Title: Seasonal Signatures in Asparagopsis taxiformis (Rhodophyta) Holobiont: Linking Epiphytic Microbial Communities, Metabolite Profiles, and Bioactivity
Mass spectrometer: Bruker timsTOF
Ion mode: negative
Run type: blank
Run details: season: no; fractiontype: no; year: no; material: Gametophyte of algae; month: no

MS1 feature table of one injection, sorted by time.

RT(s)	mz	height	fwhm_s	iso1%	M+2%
670	303.9089	1.3e3	10	-	-
675	637.7748	1.5e3	21	-	-
679	641.7780	1.3e3	6	-	-
680	670.7573	1.5e3	25	-	-
681	638.7720	1.3e3	13	-	-
682	348.8881	1.4e3	36	-	-
683	178.9630	1.3e3	14	-	-
684	116.9598	1.2e3	20	-	-
685	617.7781	1.1e3	6	-	-
692	520.8165	1.2e3	10	-	-
693	606.7808	1.5e3	23	-	-
695	478.8276	1.1e3	6	-	-
696	446.8387	1.3e3	8	-	-
697	396.8609	1.4e3	22	-	-
700	172.9581	1.4e3	12	-	-
702	361.8711	1.2e3	8	-	-
702	392.8590	1.2e3	8	-	-
706	330.8788	1.5e3	24	-	-
717	384.8763	1.4e3	13	-	-
717	425.8449	1.3e3	14	-	-
722	118.9517	1.2e3	14	-	-
728	195.9061	1.5e3	9	-	-
739	606.7801	1.2e3	6	-	-
740	224.9159	1.1e3	20	-	-
741	134.9734	1.2e3	18	-	-
745	118.9518	1.4e3	11	-	-
746	384.8757	1.3e3	16	-	-
746	503.8240	1.3e3	21	-	-
746	475.8204	1.3e3	13	-	-
747	564.7927	1.3e3	6	-	-
752	436.8407	1.2e3	21	-	-
754	134.9731	1.3e3	19	-	-
755	405.8478	1.3e3	15	-	-
755	573.7963	1.1e3	8	-	-
755	478.8262	1.0e3	12	-	-
756	576.8017	1.3e3	22	-	-
761	244.8748	1.4e3	10	-	-
764	344.8536	1.4e3	31	-	-
764	562.7989	1.4e3	9	-	-
765	436.8401	1.4e3	11	-	-
766	475.8192	1.1e3	11	-	-
768	478.8254	1.3e3	8	-	-
769	264.9253	1.3e3	8	-	-
773	116.9508	1.3e3	12	-	-
774	309.1709	1.4e3	6	-	-
779	478.8269	1.2e3	16	-	-
781	436.8391	1.2e3	13	-	-
782	503.8241	1.4e3	31	-	-
782	528.8036	1.3e3	11	-	-
782	134.9734	1.3e3	8	-	-
782	160.9498	1.1e3	7	-	-
783	467.8324	1.4e3	17	-	-
783	414.8502	1.4e3	17	-	-
790	576.8034	1.3e3	16	-	-
790	718.7604	1.1e3	7	-	-
791	142.9962	1.4e3	10	-	-
793	528.8034	1.4e3	5	-	-
796	562.7999	1.3e3	38	-	-
798	556.7949	1.4e3	9	-	-
799	281.2489	1.4e3	12	-	-
800	606.7804	1.3e3	8	-	-
816	473.3854	1.3e3	8	-	-
816	700.3246	1.3e3	7	-	-
817	467.2872	1.3e3	16	-	-
823	156.9435	1.3e3	13	-	-
825	410.8257	1.2e3	6	-	-
835	262.9080	1.3e3	6	-	-
835	246.9306	1.1e3	7	-	-
838	335.9002	1.4e3	34	-	-
844	145.9710	1.1e3	9	-	-
845	840.6989	1.2e3	12	-	-
846	356.8868	1.4e3	13	-	-
850	626.7813	1.4e3	16	-	-
850	685.7753	1.2e3	7	-	-
851	690.7568	1.4e3	6	-	-
855	580.8129	1.5e3	42	-	-
858	474.8479	1.3e3	45	-	-
858	116.9602	1.3e3	16	-	-
861	511.8120	1.3e3	11	-	-
861	634.7693	1.3e3	12	-	-
864	428.8522	1.1e3	7	-	-
866	402.8685	1.3e3	22	-	-
866	476.8376	1.1e3	13	-	-
870	308.8846	1.3e3	8	-	-
872	426.8417	1.5e3	36	-	-
874	348.8866	1.4e3	15	-	-
876	581.7853	1.1e3	14	-	-
878	446.8373	1.1e3	11	-	-
885	308.8858	1.3e3	15	-	-
887	452.8128	1.0e3	8	-	-
889	450.8208	1.4e3	16	-	-
891	246.9304	1.3e3	6	-	-
